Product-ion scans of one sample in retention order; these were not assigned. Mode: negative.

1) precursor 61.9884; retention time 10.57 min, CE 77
Other peaks (0-20%)	45.994
Main peaks (20-100%)	61.988

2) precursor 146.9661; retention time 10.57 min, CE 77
Other peaks (0-20%)	45.994
Main peaks (20-100%)	61.988

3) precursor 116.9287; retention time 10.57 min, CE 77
Other peaks (0-20%)	42.970 59.014 77.025
Main peaks (20-100%)	99.926 116.929

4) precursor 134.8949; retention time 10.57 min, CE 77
Other peaks (0-20%)	99.926 112.032
Main peaks (20-100%)	134.895

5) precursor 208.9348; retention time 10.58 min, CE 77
Main peaks (20-100%)	49.696 57.113 59.709 71.418 79.115 119.653 168.781 197.340 206.412

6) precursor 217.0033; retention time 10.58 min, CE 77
Other peaks (0-20%)	108.402 217.004
Main peaks (20-100%)	59.014 174.993

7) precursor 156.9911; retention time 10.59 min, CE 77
Other peaks (0-20%)	40.287 40.644 44.754 104.591 112.652 135.193 149.747
Main peaks (20-100%)	59.014

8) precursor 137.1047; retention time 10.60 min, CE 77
Other peaks (0-20%)	68.882 99.926
Main peaks (20-100%)	137.105

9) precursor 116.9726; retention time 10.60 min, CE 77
Other peaks (0-20%)	43.532 45.179 51.231 54.212 67.233 78.582
Main peaks (20-100%)	99.926

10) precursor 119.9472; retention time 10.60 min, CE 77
Other peaks (0-20%)	119.947
Main peaks (20-100%)	61.989

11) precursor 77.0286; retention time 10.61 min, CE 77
Main peaks (20-100%)	47.216 51.508 77.029

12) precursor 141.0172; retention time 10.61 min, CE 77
Main peaks (20-100%)	59.014

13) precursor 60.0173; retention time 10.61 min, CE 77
Main peaks (20-100%)	60.017

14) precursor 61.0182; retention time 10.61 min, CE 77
Main peaks (20-100%)	61.018

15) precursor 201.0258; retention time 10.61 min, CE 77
Other peaks (0-20%)	103.118 157.036 201.026
Main peaks (20-100%)	59.014

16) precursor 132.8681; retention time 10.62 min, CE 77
Other peaks (0-20%)	40.591 42.136 43.838 47.156 55.413 68.945 117.549
Main peaks (20-100%)	132.868

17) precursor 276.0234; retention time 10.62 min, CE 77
Main peaks (20-100%)	111.950 126.975 168.994 171.009 193.193 196.998 227.000 229.015

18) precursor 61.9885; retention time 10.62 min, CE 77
Other peaks (0-20%)	45.994
Main peaks (20-100%)	61.988

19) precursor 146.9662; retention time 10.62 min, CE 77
Other peaks (0-20%)	45.994
Main peaks (20-100%)	61.988

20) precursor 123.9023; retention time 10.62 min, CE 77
Other peaks (0-20%)	46.031 94.030
Main peaks (20-100%)	123.902

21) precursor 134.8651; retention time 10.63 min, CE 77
Other peaks (0-20%)	45.434 46.653 59.718 67.853 73.801 79.418 99.412 99.926 100.285
Main peaks (20-100%)	134.866

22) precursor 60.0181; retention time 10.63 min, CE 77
Main peaks (20-100%)	60.017

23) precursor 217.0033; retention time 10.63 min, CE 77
Other peaks (0-20%)	217.003
Main peaks (20-100%)	59.014 174.993

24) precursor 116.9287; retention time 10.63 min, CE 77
Other peaks (0-20%)	75.071 110.894
Main peaks (20-100%)	99.926 116.929

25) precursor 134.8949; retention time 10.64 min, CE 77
Other peaks (0-20%)	40.334 41.443 59.883 60.739 99.926
Main peaks (20-100%)	134.895

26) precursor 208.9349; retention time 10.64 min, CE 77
Main peaks (20-100%)	108.454 130.805

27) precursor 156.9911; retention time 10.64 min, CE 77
Other peaks (0-20%)	44.707 48.653 53.052 55.643 77.577 114.375
Main peaks (20-100%)	59.014

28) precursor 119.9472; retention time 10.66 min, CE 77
Other peaks (0-20%)	54.130 92.385
Main peaks (20-100%)	61.988

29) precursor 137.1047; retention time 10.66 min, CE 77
Other peaks (0-20%)	94.981
Main peaks (20-100%)	137.105

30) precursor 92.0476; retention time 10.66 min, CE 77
Other peaks (0-20%)	46.263 60.530
Main peaks (20-100%)	65.015 92.047

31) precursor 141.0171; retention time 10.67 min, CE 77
Main peaks (20-100%)	59.014

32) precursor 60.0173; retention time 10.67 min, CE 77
Other peaks (0-20%)	59.014
Main peaks (20-100%)	60.017

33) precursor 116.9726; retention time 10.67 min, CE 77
Other peaks (0-20%)	59.014 73.030 115.069
Main peaks (20-100%)	99.926

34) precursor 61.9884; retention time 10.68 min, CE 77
Other peaks (0-20%)	45.994
Main peaks (20-100%)	61.988

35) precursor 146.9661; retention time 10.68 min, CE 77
Other peaks (0-20%)	45.994
Main peaks (20-100%)	61.988

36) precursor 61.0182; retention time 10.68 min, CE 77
Main peaks (20-100%)	61.018

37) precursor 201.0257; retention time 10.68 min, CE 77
Other peaks (0-20%)	57.050 87.086 157.037 201.026
Main peaks (20-100%)	59.014

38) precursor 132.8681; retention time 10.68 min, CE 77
Other peaks (0-20%)	51.893 103.888
Main peaks (20-100%)	132.868

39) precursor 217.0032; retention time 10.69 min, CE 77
Other peaks (0-20%)	89.921 178.230 217.004
Main peaks (20-100%)	59.014 174.993

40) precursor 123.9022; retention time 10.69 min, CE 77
Other peaks (0-20%)	43.608 47.008 50.152 58.460 105.329
Main peaks (20-100%)	123.902

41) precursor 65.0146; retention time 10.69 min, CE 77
Other peaks (0-20%)	41.201
Main peaks (20-100%)	65.015

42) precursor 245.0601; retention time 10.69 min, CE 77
Other peaks (0-20%)	52.032 104.091
Main peaks (20-100%)	61.989 129.104 160.083

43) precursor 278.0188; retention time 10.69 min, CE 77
Main peaks (20-100%)	63.628 68.524 78.187 96.660 170.989 173.004 190.751 221.662 231.009

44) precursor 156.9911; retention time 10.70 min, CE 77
Other peaks (0-20%)	114.934 126.147
Main peaks (20-100%)	59.014

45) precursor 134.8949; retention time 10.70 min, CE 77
Other peaks (0-20%)	62.664 89.226 99.926 110.451 110.814
Main peaks (20-100%)	134.895

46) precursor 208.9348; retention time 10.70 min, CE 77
Main peaks (20-100%)	54.824 83.609 95.514 96.852 131.030 181.454 198.528

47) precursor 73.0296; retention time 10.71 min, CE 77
Other peaks (0-20%)	47.479
Main peaks (20-100%)	73.030

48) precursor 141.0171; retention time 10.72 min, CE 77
Main peaks (20-100%)	59.014

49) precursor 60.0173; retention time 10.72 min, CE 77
Main peaks (20-100%)	60.017

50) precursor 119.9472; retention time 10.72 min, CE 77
Other peaks (0-20%)	45.233 48.598
Main peaks (20-100%)	61.989

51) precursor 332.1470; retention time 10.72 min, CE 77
Main peaks (20-100%)	94.091 104.089 172.110 195.842

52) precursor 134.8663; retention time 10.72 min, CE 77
Other peaks (0-20%)	43.996 62.057 99.926
Main peaks (20-100%)	134.866

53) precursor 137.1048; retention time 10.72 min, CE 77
Other peaks (0-20%)	88.005
Main peaks (20-100%)	137.105

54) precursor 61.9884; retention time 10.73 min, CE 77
Other peaks (0-20%)	45.994
Main peaks (20-100%)	61.989

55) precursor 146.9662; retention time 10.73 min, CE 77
Other peaks (0-20%)	45.994
Main peaks (20-100%)	61.988

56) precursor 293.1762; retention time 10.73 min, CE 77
Other peaks (0-20%)	63.983
Main peaks (20-100%)	220.147 221.155 236.106

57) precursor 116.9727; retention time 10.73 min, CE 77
Main peaks (20-100%)	99.926

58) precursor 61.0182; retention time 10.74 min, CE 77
Main peaks (20-100%)	61.018

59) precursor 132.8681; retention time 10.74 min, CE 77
Other peaks (0-20%)	60.103 71.238 73.618 92.602
Main peaks (20-100%)	132.868

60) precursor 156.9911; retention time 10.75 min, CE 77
Other peaks (0-20%)	56.617 68.597 73.213 97.565
Main peaks (20-100%)	59.014

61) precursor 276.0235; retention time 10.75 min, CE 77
Main peaks (20-100%)	58.052 81.961 103.917 168.994 171.010 180.994 185.024 197.000 226.999 229.015 242.817

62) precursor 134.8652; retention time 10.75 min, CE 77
Other peaks (0-20%)	85.952 99.926 107.859
Main peaks (20-100%)	134.866

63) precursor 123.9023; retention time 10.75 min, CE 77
Other peaks (0-20%)	42.486 42.805 81.651
Main peaks (20-100%)	123.902

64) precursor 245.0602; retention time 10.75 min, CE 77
Other peaks (0-20%)	57.381 144.400 169.583
Main peaks (20-100%)	61.989 160.083 185.588

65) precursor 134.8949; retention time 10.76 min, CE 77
Other peaks (0-20%)	42.523 94.586 99.926
Main peaks (20-100%)	134.895

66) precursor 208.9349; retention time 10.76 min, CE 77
Main peaks (20-100%)	59.453 65.914

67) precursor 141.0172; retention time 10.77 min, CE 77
Main peaks (20-100%)	59.014

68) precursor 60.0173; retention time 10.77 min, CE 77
Main peaks (20-100%)	60.017

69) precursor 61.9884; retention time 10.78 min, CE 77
Other peaks (0-20%)	45.994
Main peaks (20-100%)	61.988

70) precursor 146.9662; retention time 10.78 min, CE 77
Other peaks (0-20%)	45.994
Main peaks (20-100%)	61.989

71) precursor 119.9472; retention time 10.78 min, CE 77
Other peaks (0-20%)	51.818 69.635 100.440 106.913
Main peaks (20-100%)	61.989

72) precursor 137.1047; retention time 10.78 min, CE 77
Other peaks (0-20%)	99.969
Main peaks (20-100%)	99.926 137.104

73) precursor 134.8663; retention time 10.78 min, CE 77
Other peaks (0-20%)	58.074 78.003
Main peaks (20-100%)	99.926 134.866

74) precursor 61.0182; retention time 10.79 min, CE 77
Main peaks (20-100%)	61.018

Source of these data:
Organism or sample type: Escherichia coli
Instrument: Thermo Orbitrap Exploris 240
Preparation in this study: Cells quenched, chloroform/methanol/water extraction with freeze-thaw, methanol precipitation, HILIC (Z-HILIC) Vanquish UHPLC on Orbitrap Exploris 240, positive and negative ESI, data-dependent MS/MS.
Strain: clinical isolate
Time: 4 h
Dose: 4x MIC
Material: bacterial cell pellet
Dataset: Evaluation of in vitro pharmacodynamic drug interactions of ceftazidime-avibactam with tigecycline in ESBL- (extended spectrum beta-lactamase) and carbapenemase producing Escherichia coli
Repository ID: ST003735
